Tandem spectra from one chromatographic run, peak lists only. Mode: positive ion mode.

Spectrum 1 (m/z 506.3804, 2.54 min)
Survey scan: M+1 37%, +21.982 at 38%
m/z (Th)	Abundance
506.383	1.00
104.111	0.29
397.264	0.21
240.110	0.10
184.081	0.06
456.335	0.05
86.100	0.03
125.002	0.03
181.024	0.03
146.996	0.02
410.000	0.02
60.084	0.01
71.088	0.01
95.092	0.01
96.925	0.01
136.059	0.01
166.041	0.01
204.973	0.01
278.136	0.01
289.770	0.01
327.010	0.01
339.268	0.01

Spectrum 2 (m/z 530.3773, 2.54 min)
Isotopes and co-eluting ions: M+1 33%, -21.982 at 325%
m/z (Th)	Abundance
471.302	1.00
506.383	0.13
86.100	0.04
400.168	0.04
103.038	0.03
104.108	0.03
122.078	0.03
149.024	0.03

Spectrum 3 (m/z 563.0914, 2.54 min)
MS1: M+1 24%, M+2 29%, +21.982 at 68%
m/z (Th)	Abundance
395.071	1.00
527.116	0.55
319.011	0.46
471.302	0.42
283.030	0.41
530.386	0.18
223.011	0.15
211.008	0.09
263.012	0.09
337.032	0.06
367.057	0.06
42.913	0.03
44.986	0.03
89.095	0.03
140.921	0.03
164.926	0.03
171.002	0.03
207.139	0.03
208.813	0.03
210.017	0.03
229.030	0.03
235.015	0.03

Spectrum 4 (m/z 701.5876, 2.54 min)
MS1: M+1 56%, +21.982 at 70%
m/z (Th)	Abundance
184.079	1.00
701.590	0.14

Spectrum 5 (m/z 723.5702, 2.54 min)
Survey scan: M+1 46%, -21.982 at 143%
m/z (Th)	Abundance
723.577	1.00
664.493	0.26
184.081	0.12
701.594	0.07
540.487	0.06
86.100	0.02

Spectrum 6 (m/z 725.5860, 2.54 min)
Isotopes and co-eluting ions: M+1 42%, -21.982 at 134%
m/z (Th)	Abundance
725.586	1.00
666.509	0.27
723.570	0.20
664.497	0.06
542.514	0.06
86.098	0.03
540.500	0.01
665.486	0.01

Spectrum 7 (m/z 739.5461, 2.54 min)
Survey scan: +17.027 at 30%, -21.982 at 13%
m/z (Th)	Abundance
725.594	1.00
739.542	0.42
666.513	0.23
680.470	0.17
542.505	0.06
86.099	0.02
162.970	0.02

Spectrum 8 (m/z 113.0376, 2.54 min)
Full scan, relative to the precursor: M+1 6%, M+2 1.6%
m/z (Th)	Abundance
70.031	1.00
96.011	0.81
43.019	0.25
40.020	0.24
42.036	0.21
53.005	0.14
68.013	0.13
113.040	0.13
95.026	0.11
44.013	0.05
67.031	0.03

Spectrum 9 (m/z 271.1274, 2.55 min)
m/z (Th)	Abundance
136.064	1.00

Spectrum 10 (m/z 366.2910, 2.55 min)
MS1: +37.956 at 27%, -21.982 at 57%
m/z (Th)	Abundance
44.050	1.00
136.066	0.63
43.933	0.07
73.032	0.07
98.866	0.07
101.063	0.07
124.047	0.07
141.091	0.07
142.070	0.07
151.038	0.07
156.046	0.07
159.151	0.07
259.022	0.07
267.169	0.07
290.119	0.07
293.129	0.07
337.998	0.07
344.955	0.07
352.350	0.07
225.017	0.06
227.006	0.06
227.236	0.06

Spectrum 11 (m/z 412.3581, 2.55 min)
m/z (Th)	Abundance
85.030	1.00
412.357	0.73
353.277	0.13
60.086	0.09
136.064	0.09
151.157	0.09
241.156	0.09
251.258	0.09
81.073	0.04
83.087	0.04
88.079	0.04
95.063	0.04
97.110	0.04
99.081	0.04
109.107	0.04
115.145	0.04
121.106	0.04
123.089	0.04
132.134	0.04
139.117	0.04
144.107	0.04
158.999	0.04

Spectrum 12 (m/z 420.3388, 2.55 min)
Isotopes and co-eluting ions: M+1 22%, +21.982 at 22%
m/z (Th)	Abundance
420.337	1.00
86.098	0.24
125.002	0.24
184.081	0.24
136.067	0.19
412.363	0.14
166.065	0.09
57.069	0.05
60.086	0.05
70.063	0.05
71.074	0.05
72.090	0.05
85.029	0.05
96.919	0.05
98.979	0.05
175.037	0.05
185.047	0.05
185.846	0.05
196.073	0.05
199.227	0.05
213.991	0.05
223.004	0.05

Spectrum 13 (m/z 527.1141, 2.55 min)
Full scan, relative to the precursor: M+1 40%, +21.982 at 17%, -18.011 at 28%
m/z (Th)	Abundance
395.073	1.00
150.990	0.45
283.037	0.45
211.010	0.34
223.011	0.34
263.021	0.34
420.343	0.34
86.098	0.23
136.069	0.23
225.024	0.23
235.017	0.23
352.060	0.23
392.302	0.23
44.052	0.11
124.127	0.11
159.132	0.11
198.939	0.11
215.796	0.11
230.818	0.11
235.130	0.11
254.072	0.11
265.023	0.11

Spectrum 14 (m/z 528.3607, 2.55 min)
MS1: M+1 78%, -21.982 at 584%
m/z (Th)	Abundance
469.287	1.00
528.356	0.30
396.077	0.18
136.069	0.13
395.065	0.13
86.098	0.09
387.269	0.09
55.015	0.04
56.053	0.04
146.016	0.04
146.952	0.04
189.030	0.04
194.906	0.04
223.021	0.04
244.066	0.04
246.116	0.04
281.031	0.04
283.039	0.04
342.982	0.04
353.055	0.04
356.310	0.04
377.172	0.04

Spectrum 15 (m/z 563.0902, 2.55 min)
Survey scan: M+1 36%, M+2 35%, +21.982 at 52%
m/z (Th)	Abundance
395.071	1.00
319.013	0.45
527.109	0.45
283.042	0.15
223.015	0.12
263.014	0.12
355.064	0.09
469.290	0.09
211.014	0.06
236.033	0.06
253.025	0.06
301.047	0.06
337.022	0.06
413.073	0.06
528.372	0.06
545.130	0.06
58.068	0.03
65.049	0.03
150.986	0.03
152.197	0.03
200.867	0.03
215.891	0.03

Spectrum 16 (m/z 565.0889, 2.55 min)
m/z (Th)	Abundance
395.062	1.00
527.116	0.47
283.039	0.23
321.012	0.23
545.126	0.23
223.011	0.17
263.018	0.17
211.010	0.12
319.008	0.12
339.019	0.12
396.077	0.12
397.068	0.12
529.125	0.12
87.975	0.06
128.139	0.06
153.161	0.06
171.000	0.06
227.754	0.06
265.014	0.06
267.066	0.06
282.238	0.06
285.031	0.06

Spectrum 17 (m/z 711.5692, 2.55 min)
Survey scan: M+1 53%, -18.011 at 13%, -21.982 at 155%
m/z (Th)	Abundance
711.564	1.00
652.495	0.61
528.491	0.14
283.035	0.07
336.066	0.07
338.073	0.07
340.055	0.07
395.057	0.07
527.119	0.07
132.137	0.03
136.878	0.03
162.961	0.03
179.042	0.03
186.160	0.03
189.003	0.03
190.926	0.03
208.184	0.03
223.013	0.03
273.751	0.03
319.887	0.03
391.058	0.03
444.068	0.03

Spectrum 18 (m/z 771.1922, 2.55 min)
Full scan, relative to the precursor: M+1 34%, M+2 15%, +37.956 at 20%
m/z (Th)	Abundance
527.116	1.00
395.073	0.19
545.130	0.14
771.201	0.14
711.572	0.14
184.076	0.08
652.506	0.08
270.975	0.05
437.074	0.05
712.464	0.05
54.059	0.03
156.973	0.03
189.092	0.03
223.019	0.03
263.018	0.03
277.227	0.03
282.014	0.03
296.360	0.03
298.709	0.03
316.740	0.03
328.773	0.03
338.057	0.03

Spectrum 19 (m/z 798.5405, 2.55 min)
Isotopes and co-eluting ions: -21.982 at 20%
m/z (Th)	Abundance
136.066	1.00
527.132	0.19
184.081	0.09
239.870	0.09
395.065	0.09
511.097	0.09
564.614	0.09
674.924	0.09
724.576	0.09
771.549	0.09
183.811	0.05
195.083	0.05
201.778	0.05
208.233	0.05
223.095	0.05
251.808	0.05
253.010	0.05
260.164	0.05
267.077	0.05
268.121	0.05
268.879	0.05
283.035	0.05

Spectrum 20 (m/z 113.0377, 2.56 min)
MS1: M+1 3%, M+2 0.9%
m/z (Th)	Abundance
70.030	1.00
96.010	0.85
42.035	0.15
68.014	0.15
40.021	0.13
95.025	0.10
113.040	0.09
53.003	0.08
43.021	0.06
44.014	0.03
69.012	0.03

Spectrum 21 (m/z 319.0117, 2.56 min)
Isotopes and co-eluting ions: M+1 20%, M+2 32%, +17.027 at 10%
m/z (Th)	Abundance
150.986	1.00
70.034	0.69
96.011	0.55
110.977	0.55
98.975	0.41
68.014	0.27
97.066	0.27
113.034	0.27
170.996	0.27
196.174	0.27
211.013	0.27
223.003	0.27
241.117	0.27
256.167	0.27
67.031	0.14
83.066	0.14
116.099	0.14
124.994	0.14
134.101	0.14
139.085	0.14
145.082	0.14
148.067	0.14

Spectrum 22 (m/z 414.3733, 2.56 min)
m/z (Th)	Abundance
85.029	1.00
414.372	0.53
279.105	0.14
355.303	0.13
60.083	0.12
136.066	0.07
144.109	0.05
371.256	0.05
95.089	0.04
150.988	0.04
123.116	0.03
274.231	0.03
282.912	0.03

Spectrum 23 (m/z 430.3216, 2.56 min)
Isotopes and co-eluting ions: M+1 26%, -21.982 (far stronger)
m/z (Th)	Abundance
371.248	1.00
414.374	0.53
430.322	0.37
85.030	0.28
256.142	0.28
355.298	0.28
184.076	0.19
279.102	0.19
317.164	0.19
60.078	0.09
86.098	0.09
95.074	0.09
101.065	0.09
105.929	0.09
120.084	0.09
123.122	0.09
125.000	0.09
136.067	0.09
140.183	0.09
173.955	0.09
181.028	0.09
185.094	0.09

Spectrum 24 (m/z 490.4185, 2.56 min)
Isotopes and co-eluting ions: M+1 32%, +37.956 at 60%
m/z (Th)	Abundance
136.067	1.00
125.007	0.75
184.074	0.75
64.991	0.50
86.102	0.50
57.071	0.25
60.083	0.25
71.071	0.25
113.039	0.25
123.058	0.25
141.832	0.25
157.952	0.25
179.009	0.25
180.195	0.25
187.047	0.25
214.047	0.25
218.946	0.25
259.066	0.25
260.051	0.25
297.030	0.25
304.685	0.25
309.104	0.25

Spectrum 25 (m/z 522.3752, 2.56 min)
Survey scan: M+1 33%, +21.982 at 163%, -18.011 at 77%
m/z (Th)	Abundance
184.083	1.00
136.066	0.11
137.061	0.05
490.433	0.05
504.371	0.05
104.107	0.03
289.060	0.03
311.051	0.03

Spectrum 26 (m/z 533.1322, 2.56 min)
m/z (Th)	Abundance
289.051	1.00
87.979	0.26
184.078	0.11
246.048	0.08
522.422	0.08
143.019	0.06
168.970	0.06
415.099	0.06
44.958	0.03
46.065	0.03
55.927	0.03
64.058	0.03
91.866	0.03
105.116	0.03
116.021	0.03
124.144	0.03
144.025	0.03
156.982	0.03
161.033	0.03
167.193	0.03
178.059	0.03
184.935	0.03

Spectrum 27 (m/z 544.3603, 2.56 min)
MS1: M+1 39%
m/z (Th)	Abundance
184.078	1.00
544.353	0.07
289.060	0.04
485.274	0.04
86.098	0.02
258.116	0.02
442.355	0.02
526.355	0.02

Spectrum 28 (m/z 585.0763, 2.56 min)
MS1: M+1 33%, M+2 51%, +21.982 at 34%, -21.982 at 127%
m/z (Th)	Abundance
417.051	1.00
549.095	0.61
184.080	0.59
340.992	0.41
416.061	0.26
96.922	0.13
116.871	0.13
374.042	0.13
395.085	0.13
421.387	0.13
527.107	0.13
544.366	0.13
70.090	0.06
136.062	0.06
164.809	0.06
169.857	0.06
201.092	0.06
224.097	0.06
243.125	0.06
266.245	0.06
275.156	0.06
276.196	0.06

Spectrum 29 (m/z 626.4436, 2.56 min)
m/z (Th)	Abundance
104.112	1.00
184.078	0.59
267.075	0.26
417.071	0.18
549.085	0.18
608.421	0.18
50.078	0.09
54.027	0.09
67.949	0.09
86.099	0.09
111.954	0.09
136.044	0.09
140.097	0.09
180.788	0.09
210.148	0.09
216.201	0.09
312.903	0.09
324.762	0.09
325.000	0.09
331.173	0.09
347.016	0.09
348.929	0.09

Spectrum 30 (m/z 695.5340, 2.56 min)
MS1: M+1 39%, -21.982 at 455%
m/z (Th)	Abundance
626.465	1.00
636.466	1.00
87.012	0.50
184.080	0.50
414.935	0.50
420.004	0.50
83.886	0.25
135.014	0.25
139.077	0.25
156.962	0.25
192.146	0.25
213.794	0.25
215.128	0.25
248.260	0.25
258.824	0.25
262.725	0.25
262.866	0.25
267.723	0.25
272.175	0.25
316.978	0.25
319.049	0.25
331.375	0.25

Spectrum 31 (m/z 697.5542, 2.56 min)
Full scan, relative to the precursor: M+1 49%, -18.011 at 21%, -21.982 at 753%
m/z (Th)	Abundance
697.554	1.00
638.478	0.46
514.474	0.13
86.102	0.10
184.089	0.07
695.551	0.07
120.860	0.03
129.973	0.03
139.955	0.03
182.024	0.03
198.124	0.03
205.035	0.03
221.141	0.03
228.174	0.03
242.890	0.03
303.073	0.03
305.676	0.03
338.769	0.03
340.074	0.03
354.303	0.03
362.080	0.03
380.347	0.03

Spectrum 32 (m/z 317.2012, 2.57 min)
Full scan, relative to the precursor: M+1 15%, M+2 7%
m/z (Th)	Abundance
113.039	1.00
254.165	0.19
196.172	0.10
272.182	0.09
70.030	0.07
96.010	0.06
237.143	0.06
300.170	0.05
97.013	0.05
147.088	0.03
95.091	0.03
211.119	0.03

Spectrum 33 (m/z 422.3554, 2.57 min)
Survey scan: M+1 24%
m/z (Th)	Abundance
422.357	1.00
86.099	0.56
125.000	0.19
184.083	0.16
60.083	0.05
166.061	0.05
85.032	0.03
97.013	0.03
98.922	0.03
179.116	0.03
196.176	0.03
272.173	0.03
71.073	0.02
79.985	0.02
81.073	0.02
95.086	0.02
104.102	0.02
127.043	0.02
129.060	0.02
133.147	0.02
135.084	0.02
147.090	0.02

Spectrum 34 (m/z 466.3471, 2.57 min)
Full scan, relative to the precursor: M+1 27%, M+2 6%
m/z (Th)	Abundance
466.345	1.00
104.108	0.30
240.108	0.09
422.366	0.08
86.096	0.08
125.003	0.05
181.032	0.05
184.076	0.05
294.331	0.05
44.049	0.03
60.083	0.03
136.069	0.03
312.334	0.03
331.227	0.03
343.175	0.03
408.349	0.03
448.340	0.03
44.997	0.01
69.072	0.01
81.069	0.01
96.910	0.01
97.103	0.01

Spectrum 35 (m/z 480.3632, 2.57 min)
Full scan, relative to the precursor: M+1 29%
m/z (Th)	Abundance
480.367	1.00
104.108	0.19
184.080	0.06
240.112	0.06
181.034	0.04
86.100	0.04
125.003	0.02
466.351	0.02
60.082	0.01
308.311	0.01
166.074	0.01
83.089	0.01

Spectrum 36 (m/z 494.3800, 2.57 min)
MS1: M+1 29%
m/z (Th)	Abundance
494.381	1.00
480.367	0.90
104.111	0.30
240.108	0.09
184.076	0.08
86.099	0.05
44.050	0.04
322.368	0.04
340.374	0.04
476.359	0.04
181.034	0.03
398.966	0.03
80.949	0.02
97.103	0.02
125.003	0.02
166.072	0.02
250.817	0.02
308.306	0.02
420.335	0.02

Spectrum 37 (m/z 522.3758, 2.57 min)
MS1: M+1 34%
m/z (Th)	Abundance
184.080	1.00
508.400	0.12
104.111	0.05
522.371	0.05

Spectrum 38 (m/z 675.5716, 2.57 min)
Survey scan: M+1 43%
m/z (Th)	Abundance
184.080	1.00
675.574	0.09

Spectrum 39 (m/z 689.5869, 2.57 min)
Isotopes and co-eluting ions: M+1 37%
m/z (Th)	Abundance
184.080	1.00
689.597	0.10
675.571	0.09

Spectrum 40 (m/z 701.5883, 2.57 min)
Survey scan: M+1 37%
m/z (Th)	Abundance
184.080	1.00
701.591	0.14

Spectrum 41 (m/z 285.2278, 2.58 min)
m/z (Th)	Abundance
113.039	1.00
70.030	0.06
137.071	0.04
85.029	0.03
96.012	0.03
210.195	0.03
240.208	0.03
55.019	0.02
97.031	0.02
136.064	0.02
222.191	0.02

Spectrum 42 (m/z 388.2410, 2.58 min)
m/z (Th)	Abundance
268.183	1.00
210.193	0.83
129.060	0.64
71.087	0.44
101.065	0.44
345.235	0.44
111.050	0.33
354.191	0.33
85.030	0.22
285.209	0.22
296.186	0.22
315.137	0.22
388.246	0.22
57.069	0.11
60.082	0.11
67.052	0.11
82.112	0.11
83.049	0.11
86.039	0.11
99.027	0.11
113.133	0.11
121.963	0.11

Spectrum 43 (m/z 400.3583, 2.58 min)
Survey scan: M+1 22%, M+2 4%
m/z (Th)	Abundance
85.030	1.00
400.357	0.41
60.082	0.08
341.288	0.08
239.244	0.03
144.102	0.03

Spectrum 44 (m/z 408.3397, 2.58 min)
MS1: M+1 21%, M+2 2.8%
m/z (Th)	Abundance
408.343	1.00
125.005	0.29
86.096	0.26
184.080	0.22
400.362	0.11
60.083	0.06
85.032	0.06
341.282	0.02
166.065	0.01
71.074	0.01
98.990	0.01

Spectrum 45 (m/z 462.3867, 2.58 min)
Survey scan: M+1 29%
m/z (Th)	Abundance
408.343	1.00
184.080	0.41
462.390	0.39
125.003	0.23
86.098	0.10
60.081	0.05
341.038	0.05
73.051	0.03
98.989	0.03
136.069	0.03
407.094	0.03
429.110	0.03

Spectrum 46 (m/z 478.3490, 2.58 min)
m/z (Th)	Abundance
478.352	1.00
104.112	0.28
240.108	0.24
462.381	0.24
86.098	0.14
125.003	0.14
184.078	0.14
117.053	0.09
136.067	0.09
60.084	0.05
68.089	0.05
100.081	0.05
106.984	0.05
123.119	0.05
124.026	0.05
152.137	0.05
158.031	0.05
166.067	0.05
181.032	0.05
186.957	0.05
199.815	0.05
206.119	0.05

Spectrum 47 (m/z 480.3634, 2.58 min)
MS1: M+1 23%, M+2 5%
m/z (Th)	Abundance
480.367	1.00
104.111	0.24
240.108	0.07
86.096	0.05
184.080	0.04
181.032	0.04
308.306	0.03
125.005	0.02
60.082	0.01
166.070	0.01
478.358	0.01

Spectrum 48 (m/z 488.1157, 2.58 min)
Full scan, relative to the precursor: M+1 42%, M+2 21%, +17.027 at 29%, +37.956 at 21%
m/z (Th)	Abundance
480.364	1.00
104.108	0.07
155.035	0.05
240.104	0.05
184.080	0.04
385.090	0.04
415.121	0.04
429.256	0.04
445.283	0.04
86.098	0.03
97.107	0.03
125.003	0.03
136.072	0.03
151.055	0.03
181.030	0.03
261.064	0.03
308.309	0.03

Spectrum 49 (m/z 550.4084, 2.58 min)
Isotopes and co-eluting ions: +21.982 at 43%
m/z (Th)	Abundance
184.078	1.00
550.406	0.10
125.002	0.03
221.099	0.03
445.283	0.03
467.897	0.03
532.415	0.03

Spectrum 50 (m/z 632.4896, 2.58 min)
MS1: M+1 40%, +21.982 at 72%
m/z (Th)	Abundance
632.497	1.00
184.076	0.51
104.108	0.35
614.478	0.07
458.918	0.05
550.396	0.05
86.104	0.02
95.957	0.02
116.861	0.02
127.889	0.02
143.849	0.02
155.010	0.02
163.906	0.02
167.208	0.02
186.893	0.02
211.998	0.02
221.283	0.02
246.222	0.02
258.114	0.02
274.238	0.02
296.038	0.02
350.277	0.02

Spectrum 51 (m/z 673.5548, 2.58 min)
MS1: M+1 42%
m/z (Th)	Abundance
184.080	1.00
673.552	0.11
632.497	0.02

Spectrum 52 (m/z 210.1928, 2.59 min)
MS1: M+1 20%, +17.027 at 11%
m/z (Th)	Abundance
74.932	1.00
59.049	0.75
70.062	0.50
74.098	0.25
85.015	0.25
87.040	0.25
102.063	0.25
115.968	0.25
124.122	0.25
137.054	0.25
139.085	0.25
150.062	0.25
151.131	0.25
154.154	0.25
166.060	0.25
168.059	0.25
195.111	0.25
123.886	0.21
124.867	0.21
125.855	0.21
125.991	0.21
127.066	0.21

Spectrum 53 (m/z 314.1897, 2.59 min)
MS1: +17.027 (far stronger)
m/z (Th)	Abundance
268.181	1.00
79.055	0.67
80.949	0.67
210.193	0.67
240.191	0.67
280.125	0.67
87.027	0.33
97.009	0.33
112.111	0.33
113.073	0.33
121.106	0.33
131.062	0.33
136.062	0.33
167.057	0.33
188.084	0.33
194.118	0.33
224.127	0.33
243.103	0.33
251.135	0.33
252.123	0.33
257.198	0.33
270.249	0.33

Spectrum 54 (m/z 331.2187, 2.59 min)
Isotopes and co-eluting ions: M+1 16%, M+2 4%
m/z (Th)	Abundance
210.193	1.00
268.183	0.85
286.193	0.28
251.155	0.21
97.013	0.18
314.190	0.16
95.088	0.09
137.046	0.08
285.209	0.07
81.072	0.07
132.014	0.06
331.219	0.06
173.138	0.06
67.055	0.06
76.022	0.06
240.189	0.06
225.140	0.05
107.089	0.05
93.073	0.05
87.029	0.05
109.102	0.04
86.009	0.04

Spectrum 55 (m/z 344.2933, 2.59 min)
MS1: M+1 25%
m/z (Th)	Abundance
85.030	1.00
268.183	0.84
210.195	0.84
286.193	0.40
314.195	0.25
251.153	0.21
331.222	0.14
132.014	0.13
285.214	0.10
97.016	0.08
98.987	0.08
137.044	0.08
225.142	0.08
240.186	0.08
252.203	0.08
81.071	0.06
95.091	0.06
121.103	0.06
149.142	0.06
191.159	0.06
223.162	0.06
45.033	0.04

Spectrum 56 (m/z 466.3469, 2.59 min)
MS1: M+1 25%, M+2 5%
m/z (Th)	Abundance
466.348	1.00
104.110	0.27
86.098	0.10
184.074	0.09
240.099	0.08
181.030	0.06
294.326	0.04
125.005	0.03
44.051	0.02
85.028	0.02
312.341	0.02
164.924	0.02
166.067	0.02
223.139	0.02
392.310	0.02
60.083	0.01
71.070	0.01
83.085	0.01
86.877	0.01
97.085	0.01
112.899	0.01
123.123	0.01

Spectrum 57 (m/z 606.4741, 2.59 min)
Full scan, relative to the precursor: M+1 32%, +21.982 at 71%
m/z (Th)	Abundance
606.478	1.00
184.080	0.99
104.110	0.68
588.468	0.19
568.354	0.11
550.363	0.04
56.921	0.02
86.103	0.02
136.043	0.02
185.088	0.02
189.904	0.02
192.860	0.02
200.186	0.02
211.910	0.02
247.067	0.02
258.119	0.02
282.073	0.02
301.138	0.02
305.259	0.02
330.291	0.02
341.095	0.02
355.796	0.02

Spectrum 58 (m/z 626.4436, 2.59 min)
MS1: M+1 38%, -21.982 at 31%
m/z (Th)	Abundance
626.450	1.00
184.083	0.44
104.110	0.33
606.474	0.17
608.428	0.08
57.076	0.04
362.101	0.04
588.468	0.04
60.083	0.02
68.964	0.02
86.104	0.02
105.113	0.02
107.883	0.02
165.812	0.02
200.059	0.02
221.086	0.02
266.095	0.02
267.048	0.02
324.749	0.02
344.087	0.02
350.959	0.02
351.783	0.02

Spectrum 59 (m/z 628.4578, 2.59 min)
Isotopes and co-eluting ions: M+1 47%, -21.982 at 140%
m/z (Th)	Abundance
628.453	1.00
104.110	0.45
184.080	0.39
626.447	0.18
610.454	0.17
105.114	0.06
262.065	0.06
267.066	0.06
60.085	0.03
76.977	0.03
86.098	0.03
110.145	0.03
131.075	0.03
143.925	0.03
185.088	0.03
206.119	0.03
266.256	0.03
302.818	0.03
310.333	0.03
316.181	0.03
324.747	0.03
338.200	0.03

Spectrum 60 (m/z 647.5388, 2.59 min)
m/z (Th)	Abundance
184.078	1.00
628.464	0.11
104.110	0.09
647.536	0.09
610.451	0.04
629.542	0.04

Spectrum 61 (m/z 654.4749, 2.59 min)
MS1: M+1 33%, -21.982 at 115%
m/z (Th)	Abundance
654.478	1.00
104.112	0.35
184.082	0.28
636.444	0.17
410.265	0.05
86.100	0.03
107.077	0.03
115.929	0.03
149.959	0.03
190.905	0.03
213.129	0.03
238.864	0.03
325.008	0.03
335.260	0.03
384.693	0.03
396.447	0.03
442.994	0.03
572.651	0.03
595.323	0.03
620.600	0.03
629.486	0.03
647.536	0.03

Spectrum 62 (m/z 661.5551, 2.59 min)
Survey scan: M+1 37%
m/z (Th)	Abundance
184.078	1.00
654.468	0.22
661.559	0.11
104.111	0.04
417.140	0.04
636.444	0.04

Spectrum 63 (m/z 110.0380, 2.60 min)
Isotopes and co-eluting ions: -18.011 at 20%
m/z (Th)	Abundance
56.050	1.00
55.908	0.50
66.034	0.50
67.045	0.50
41.027	0.43
42.923	0.43
46.912	0.43
48.902	0.43
54.062	0.43
54.912	0.43
56.916	0.43
58.046	0.43
59.971	0.43
67.956	0.43
69.045	0.43
71.061	0.43
72.908	0.43
77.891	0.43
82.053	0.43
82.972	0.43
85.086	0.43
86.925	0.43

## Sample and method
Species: Homo sapiens
MS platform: ABI Sciex 6600 TripleTOF
Sample: strain: MCF-7; genotype: wild type; material: breast cancer cells; chromatography: Reversed phase; ACQUITY UPLC BEH Amide (100 x 2.1mm,1.7um)
Dataset: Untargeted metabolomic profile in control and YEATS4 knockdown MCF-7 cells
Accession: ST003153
